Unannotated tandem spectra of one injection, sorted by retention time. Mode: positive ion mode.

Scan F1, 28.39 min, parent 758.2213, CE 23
Mass: 299.0618 429.0881 503.1072 415.0363 355.0699 359.0282 281.0509 239.0952 221.0847 225.0432
Int.: 100 49 48 41 36 29 27 16 15 12

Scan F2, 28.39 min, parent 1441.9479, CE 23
Mass: 1416.7811 228.9642 480.3860 299.2247 312.7898 266.2764 308.1260
Int.: 100 100 98 92 91 90 79

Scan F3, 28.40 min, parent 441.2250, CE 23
Mass: 441.2243 228.9620 177.9033 99.1346 100.1121
Int.: 100 5 4 4 3

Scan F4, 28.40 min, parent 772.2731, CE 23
Mass: 202.0895 408.8350 267.7248 88.9781 219.1120
Int.: 100 62 57 55 55

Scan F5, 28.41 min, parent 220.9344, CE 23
Mass: 90.9767 111.0435 190.9971 148.8164
Int.: 100 27 25 23

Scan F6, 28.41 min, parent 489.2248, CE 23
Mass: 489.2255 202.0895 368.9296 74.9437 315.1228 139.0699 378.8904 194.9180 289.3173 296.7545
Int.: 100 14 9 9 8 8 8 8 7 7

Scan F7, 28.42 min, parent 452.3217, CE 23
Mass: 57.9915 71.0696 105.9107 57.0568 51.9552 356.8347 212.0073
Int.: 100 94 90 89 83 83 79

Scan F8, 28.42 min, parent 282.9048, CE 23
Mass: 74.0294 124.0139
Int.: 100 92

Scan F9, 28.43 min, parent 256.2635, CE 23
Mass: 256.2633 246.8960
Int.: 100 1

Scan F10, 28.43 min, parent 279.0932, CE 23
Mass: 279.0933 184.0685 152.8697 108.9641 100.9719
Int.: 100 7 7 7 7

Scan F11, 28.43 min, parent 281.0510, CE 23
Mass: 228.9722 281.0515 70.0202 276.9399 55.9938 136.9887
Int.: 100 88 49 49 44 43

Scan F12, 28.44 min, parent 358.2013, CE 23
Mass: 93.9389 219.9949 98.9739 96.0202
Int.: 100 84 81 76

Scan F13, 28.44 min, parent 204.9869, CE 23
Mass: 204.9870 202.0893 88.9782 181.9537
Int.: 100 18 13 10

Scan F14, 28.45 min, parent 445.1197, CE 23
Mass: 113.1247 76.1170 91.1898 162.3708 121.4517 96.3498 156.9354 61.8422 63.1353
Int.: 100 94 93 89 89 87 86 83 79

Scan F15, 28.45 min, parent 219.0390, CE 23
Mass: 219.0382 177.0914
Int.: 100 17

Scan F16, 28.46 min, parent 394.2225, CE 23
Mass: 359.3231 228.9647 91.9961 51.0351
Int.: 100 100 82 76

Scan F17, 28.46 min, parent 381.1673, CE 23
Mass: 381.1670 228.9637 174.0379 84.8764
Int.: 100 6 5 5

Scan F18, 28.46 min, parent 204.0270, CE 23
Mass: 204.0271 62.9125 158.0399 164.0695
Int.: 100 11 10 10

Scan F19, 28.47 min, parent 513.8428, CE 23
Mass: 202.0896 71.1038 324.3041 74.9561 503.5343 316.2321 469.8023 86.9377 472.1231 144.8339
Int.: 100 56 51 51 49 48 48 46 46 45

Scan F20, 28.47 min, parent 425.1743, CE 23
Mass: 425.1732 379.8699 99.0808 102.8715 236.2161 263.9620 299.8145 59.9777
Int.: 100 45 39 38 38 37 37 36

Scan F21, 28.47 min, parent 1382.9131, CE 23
Mass: 228.9659 336.9805 1337.4863 401.9382 691.1558 1346.8925 802.6658 515.5906 188.8304 313.7147
Int.: 100 25 21 21 21 20 19 19 18 18

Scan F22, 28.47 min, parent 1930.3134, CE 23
Mass: 202.0894 1627.6273 1631.3281 267.0130 315.8837 258.0537
Int.: 100 63 60 52 50 46

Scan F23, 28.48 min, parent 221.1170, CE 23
Mass: 221.1170 90.9767 194.0404 88.9781 95.9671
Int.: 100 23 11 8 7

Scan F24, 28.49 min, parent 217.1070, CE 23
Mass: 217.1063 155.0702 150.0329 52.9890
Int.: 100 37 25 25

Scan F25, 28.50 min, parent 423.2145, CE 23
Mass: 423.2137 202.0777 233.2878 173.9177 240.9542 312.0809 139.9829
Int.: 100 75 12 12 12 11 11

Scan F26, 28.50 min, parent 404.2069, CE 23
Mass: 202.0774 81.8867 151.1400 211.2162 154.0707 81.0388 150.9576 203.0851 90.9254 63.9905
Int.: 100 22 21 21 21 20 19 19 19 19

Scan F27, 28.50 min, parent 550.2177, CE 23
Mass: 202.0771 250.1085 402.0146 463.0668 58.9289 101.8641 58.8913 82.0546
Int.: 100 18 17 14 14 14 14 13

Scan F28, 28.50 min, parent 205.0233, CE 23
Mass: 205.0231 202.0779 88.9781 176.9929 113.9442 64.0725
Int.: 100 45 9 8 8 7

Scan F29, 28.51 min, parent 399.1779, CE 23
Mass: 399.1777 202.0778 88.9781 75.8765 53.9964 74.9237
Int.: 100 16 3 2 2 2

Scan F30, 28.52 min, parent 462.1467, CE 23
Mass: 202.0777 309.8682 66.0438 336.3755 443.7882 66.9027
Int.: 100 21 18 16 15 15

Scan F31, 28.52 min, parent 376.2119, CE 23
Mass: 202.0770 228.9672 203.0809 82.0097 259.2082 151.8469
Int.: 100 41 29 24 20 18

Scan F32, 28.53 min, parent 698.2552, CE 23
Mass: 202.0782 228.9606 228.9732 221.0849 369.1215 239.0942 319.3635 133.1355 471.0390 203.0816
Int.: 100 33 30 24 23 22 20 20 19 19

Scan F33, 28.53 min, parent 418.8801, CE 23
Mass: 202.0775 161.1839 231.2773 52.9982 87.1228 161.9222 166.8419
Int.: 100 17 16 16 15 15 14

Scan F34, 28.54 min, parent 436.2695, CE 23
Mass: 149.1947 368.7469 113.1356 256.7468 181.1454 259.9403 228.9617
Int.: 100 95 91 89 88 83 82

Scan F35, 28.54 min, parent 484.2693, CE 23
Mass: 484.2749 143.8919 223.2053 380.8373 88.9784 102.0588 328.8021 87.0677
Int.: 100 96 88 83 83 82 81 79

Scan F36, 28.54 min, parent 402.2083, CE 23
Mass: 293.4264 58.7455 90.6255 83.3429 125.1874 104.2046 115.2774 95.4229 50.2245 50.0527
Int.: 100 96 95 95 94 91 90 89 87 86

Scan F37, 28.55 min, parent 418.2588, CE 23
Mass: 228.9611 88.9786 110.1223 168.8301 53.0836 387.0926 61.0349
Int.: 100 71 66 66 61 61 58

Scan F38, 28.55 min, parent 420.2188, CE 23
Mass: 86.8748 200.9811 206.9977 171.8163 388.2346 218.8246 122.9695
Int.: 100 95 92 87 84 82 82

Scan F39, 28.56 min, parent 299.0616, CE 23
Mass: 69.4121 104.0137 128.2618 226.3028 106.8339 216.5739 149.3197 62.0946 81.8628 77.2152
Int.: 100 95 91 90 85 85 81 79 79 75

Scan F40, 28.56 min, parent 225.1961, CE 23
Mass: 225.1962 54.9271
Int.: 100 15

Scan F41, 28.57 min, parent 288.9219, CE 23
Mass: 220.9347 90.9766 53.9716
Int.: 100 73 52

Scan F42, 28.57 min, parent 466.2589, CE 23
Mass: 85.0917 88.9781 209.9807 138.0520 199.2416 80.9744 160.8562
Int.: 100 99 74 66 65 64 64

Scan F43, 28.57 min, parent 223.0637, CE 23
Mass: 223.0639 129.8496 56.9446 188.0554
Int.: 100 18 17 16

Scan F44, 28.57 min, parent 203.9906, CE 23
Mass: 203.9904 60.9231 76.9239
Int.: 100 12 12

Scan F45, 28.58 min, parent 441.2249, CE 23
Mass: 441.2244 202.0895 68.8981 276.1165 120.0133 338.3579 112.0321
Int.: 100 7 4 4 3 3 3

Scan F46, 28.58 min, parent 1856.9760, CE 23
Mass: 228.9689 745.8245 953.5416 162.8093 1169.2736 532.2239 155.2458 932.5386 313.4439 184.2622
Int.: 100 33 32 31 29 28 28 27 27 25

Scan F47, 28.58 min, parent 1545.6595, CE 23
Mass: 202.0895 193.3759 511.8173 587.9780 457.7143 417.7769 1149.4778 1316.1512 176.1253 635.6586
Int.: 100 67 63 63 61 60 58 57 56 56

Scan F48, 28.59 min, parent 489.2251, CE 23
Mass: 489.2249 416.6063 54.4551 135.6420 258.8417 154.4116 52.6001 114.3689 71.2360 87.5128
Int.: 100 8 7 7 7 6 6 6 6 6

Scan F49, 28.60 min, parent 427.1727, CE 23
Mass: 427.1743 373.7626 147.8308 80.9740
Int.: 100 18 17 15

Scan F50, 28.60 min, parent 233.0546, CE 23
Mass: 233.0542 202.0894 88.9780 51.9082 175.7860 90.0045 142.1804 195.0837 200.7614
Int.: 100 21 19 13 12 11 11 11 10

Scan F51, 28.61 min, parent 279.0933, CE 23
Mass: 279.0930 232.0454 68.3001 90.7856 273.2820 57.8870 259.6312
Int.: 100 11 10 9 9 9 9

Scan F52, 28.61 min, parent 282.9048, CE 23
Mass: 216.9841 179.0371 92.0613
Int.: 100 98 91

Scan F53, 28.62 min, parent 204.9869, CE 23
Mass: 204.9869 203.0850 88.9783 62.0265 52.0585
Int.: 100 54 17 10 9

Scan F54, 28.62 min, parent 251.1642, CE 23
Mass: 251.1641 228.9693 64.9579 220.0093 79.9440
Int.: 100 57 28 27 25

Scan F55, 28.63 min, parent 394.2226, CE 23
Mass: 207.8437 120.9885 66.9272 172.9102 51.0162 365.6794 106.0389 189.9544 168.2103 168.2195
Int.: 100 96 95 90 87 85 85 85 81 81

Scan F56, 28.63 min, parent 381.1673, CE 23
Mass: 381.1670 228.9669 65.9221 151.1575 119.8937 186.2343
Int.: 100 8 6 6 6 5

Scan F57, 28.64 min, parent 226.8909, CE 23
Mass: 128.9526 142.1151 112.0628
Int.: 100 98 89

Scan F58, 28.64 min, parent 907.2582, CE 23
Mass: 202.0895 624.1514 429.0892 678.5873 770.0367 545.2074 415.9754 782.6891 415.6865 228.9678
Int.: 100 92 89 71 69 69 67 67 63 61

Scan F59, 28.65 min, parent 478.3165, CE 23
Mass: 90.1472 79.7734 53.8586 63.3410 63.8555 238.6386 312.9346 151.2710 158.8565 51.1365
Int.: 100 90 90 89 87 85 85 84 80 80

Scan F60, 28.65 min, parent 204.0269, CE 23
Mass: 204.0270 88.9783 151.8648 143.0045
Int.: 100 15 10 9

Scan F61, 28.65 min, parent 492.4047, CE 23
Mass: 64.0058 456.1175 150.1199 72.8839 66.0042
Int.: 100 92 92 91 87

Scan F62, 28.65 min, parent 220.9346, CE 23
Mass: 90.9766 67.0810
Int.: 100 19

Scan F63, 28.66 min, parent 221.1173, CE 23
Mass: 221.1173 90.9766 144.0637 55.9337 51.9845
Int.: 100 35 7 7 7

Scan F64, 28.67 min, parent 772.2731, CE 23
Mass: 221.0839 582.2949 502.4773 563.1017 247.0877 231.7750
Int.: 100 87 79 79 76 75

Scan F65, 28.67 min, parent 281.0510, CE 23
Mass: 202.0895 281.0523 231.8902 154.1392 242.7688 89.0550
Int.: 100 68 63 61 56 51

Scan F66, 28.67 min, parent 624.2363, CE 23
Mass: 228.9710 493.0447 80.9477 301.2906 173.9906
Int.: 100 77 73 72 70

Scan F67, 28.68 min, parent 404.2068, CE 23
Mass: 144.8248 134.8891 50.1414 58.7252 136.9645 292.6010
Int.: 100 98 98 97 89 86

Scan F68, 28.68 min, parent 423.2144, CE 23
Mass: 423.2145 201.9860 228.9698 343.9545 78.0746 132.9929 77.0237 105.9414 154.8715 94.9376
Int.: 100 10 10 10 9 9 8 8 8 8

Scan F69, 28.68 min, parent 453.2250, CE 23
Mass: 453.2252 228.9733 71.9443 132.8910 130.9518 182.0596 438.8617
Int.: 100 67 41 39 36 36 34

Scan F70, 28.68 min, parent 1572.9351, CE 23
Mass: 202.0895 1421.4017 450.6679 252.7955 1197.2725 1255.4041 186.7222 173.0743 177.4905 185.9662
Int.: 100 92 86 83 79 76 75 74 72 68

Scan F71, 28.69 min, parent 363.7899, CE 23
Mass: 318.7912 182.1866 145.0713
Int.: 100 91 83

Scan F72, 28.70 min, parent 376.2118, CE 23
Mass: 58.0687 223.9772 170.1055 265.3131 93.0659 231.8066
Int.: 100 98 97 96 93 88

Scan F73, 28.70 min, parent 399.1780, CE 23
Mass: 399.1777 228.9650 202.0896 146.0939 55.0296 63.9587 98.1302 368.4464 361.0518 279.6932
Int.: 100 4 4 2 2 2 2 2 2 2

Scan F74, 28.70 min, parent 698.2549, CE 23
Mass: 221.0847 228.9643 369.1214 88.9781 83.0352 129.9214 476.1838 257.1509 212.0890 208.0822
Int.: 100 99 88 67 60 57 56 55 55 53

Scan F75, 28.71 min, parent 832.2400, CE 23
Mass: 355.0700 228.9710 299.0628 429.0872 415.0369 281.0527 239.0952 633.8158 209.0135 812.8887
Int.: 100 26 17 15 13 11 10 9 9 8

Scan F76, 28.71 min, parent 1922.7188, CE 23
Mass: 1136.2571 1266.1456 1766.1599 416.0941 391.8087 623.8314 723.1538 200.6728
Int.: 100 97 90 89 85 83 81 80

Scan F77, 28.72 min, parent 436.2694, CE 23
Mass: 87.3373 66.6018 62.2951 207.7121 88.4225 65.3999 77.6295 103.8773 78.5137 65.6490
Int.: 100 90 86 83 82 79 78 77 76 75

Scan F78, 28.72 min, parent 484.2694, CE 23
Mass: 484.2758 288.8117 125.9202 79.9699 114.9905 228.9704 370.4335
Int.: 100 51 48 46 46 43 41

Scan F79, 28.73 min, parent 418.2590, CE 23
Mass: 384.7826 278.7004 103.9457 306.9832
Int.: 100 94 91 85

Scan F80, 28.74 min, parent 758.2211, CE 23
Mass: 299.0615 429.0880 503.1070 415.0367 355.0697 281.0511 359.0283 239.0952 341.0181 221.0846
Int.: 100 70 64 53 51 49 38 21 16 16

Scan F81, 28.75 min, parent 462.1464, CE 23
Mass: 228.9630 202.0895 356.7563 224.0725 238.1468 440.6503 152.1311 54.9209 60.9209 52.9157
Int.: 100 90 64 47 46 43 43 41 41 40

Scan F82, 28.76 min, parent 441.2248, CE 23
Mass: 441.2245 202.0779 203.0820 175.1351 270.2050 337.9253 202.8815
Int.: 100 25 4 4 4 4 4

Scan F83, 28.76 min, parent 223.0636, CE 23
Mass: 202.0774 223.0638 185.8351 198.8916 103.0405 168.0321 163.1489
Int.: 100 75 24 23 20 19 19

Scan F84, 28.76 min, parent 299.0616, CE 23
Mass: 202.0779 299.0617 129.9922 251.9431 225.1272 284.3278 186.8307 93.9825
Int.: 100 33 20 18 18 18 16 15

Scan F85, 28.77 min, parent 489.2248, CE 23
Mass: 489.2252 202.0775 203.0819 57.0807 160.8900 110.0659 68.8939 112.0519
Int.: 100 44 8 8 6 6 5 5

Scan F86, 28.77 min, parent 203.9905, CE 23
Mass: 203.9905 202.0777 88.9784 107.0200 97.0170
Int.: 100 97 21 12 12

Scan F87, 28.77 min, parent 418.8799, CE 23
Mass: 202.0777 228.9661 203.0845 290.8103 163.0327 314.9617 73.9898 417.3541
Int.: 100 26 19 19 17 17 15 15

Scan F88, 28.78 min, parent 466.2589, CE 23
Mass: 202.0775 103.1226 67.0362 117.0238 184.9607
Int.: 100 20 16 15 15

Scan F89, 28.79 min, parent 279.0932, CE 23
Mass: 279.0934 202.0778 106.9122 203.0846 72.9095 224.1111
Int.: 100 33 8 8 7 6

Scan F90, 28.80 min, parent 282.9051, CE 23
Mass: 260.8537 159.8152 213.2362
Int.: 100 93 86

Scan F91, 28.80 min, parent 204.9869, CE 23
Mass: 204.9871 88.9783 80.0636 197.1014 125.0864 94.0114
Int.: 100 14 12 10 9 9

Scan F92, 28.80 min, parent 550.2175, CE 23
Mass: 147.8837 411.1583 274.3348 290.0602
Int.: 100 82 82 77

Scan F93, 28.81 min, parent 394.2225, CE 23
Mass: 329.9792 214.1638 99.0806 73.0985 233.1281
Int.: 100 87 85 81 78

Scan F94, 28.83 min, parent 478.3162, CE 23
Mass: 110.0154 215.5968 73.9684 147.7246 71.0509 191.2715
Int.: 100 100 95 93 89 85

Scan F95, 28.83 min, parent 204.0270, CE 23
Mass: 204.0272 113.1024
Int.: 100 10

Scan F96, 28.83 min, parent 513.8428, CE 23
Mass: 228.9659 453.0141 168.2000 451.3630
Int.: 100 84 72 71

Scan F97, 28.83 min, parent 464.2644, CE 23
Mass: 203.0854 228.9629 122.9770 181.8860 362.2834 86.8768 265.2120 110.8961
Int.: 100 21 16 14 14 14 14 13

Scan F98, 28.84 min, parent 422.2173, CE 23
Mass: 347.8742 262.8549 90.1110 363.7908 261.1231 222.8038 370.7742 348.0993
Int.: 100 98 93 92 88 84 82 75

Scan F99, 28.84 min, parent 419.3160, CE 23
Mass: 335.8443 225.9448 83.9726 155.1799 110.0471 281.3515
Int.: 100 95 95 92 92 92

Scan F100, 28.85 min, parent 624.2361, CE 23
Mass: 228.9668 149.8154 81.0428 275.7324 552.9813 211.8911
Int.: 100 72 65 65 64 63

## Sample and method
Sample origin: Homo sapiens
Acquired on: Thermo Orbitrap Exploris 240
Material: cultured fibroblast cells
Strain: HFF-hTERT fibroblasts
Treatment: HCMV infection (TB40/E-GFP)
Time: 24 hours post infection
Run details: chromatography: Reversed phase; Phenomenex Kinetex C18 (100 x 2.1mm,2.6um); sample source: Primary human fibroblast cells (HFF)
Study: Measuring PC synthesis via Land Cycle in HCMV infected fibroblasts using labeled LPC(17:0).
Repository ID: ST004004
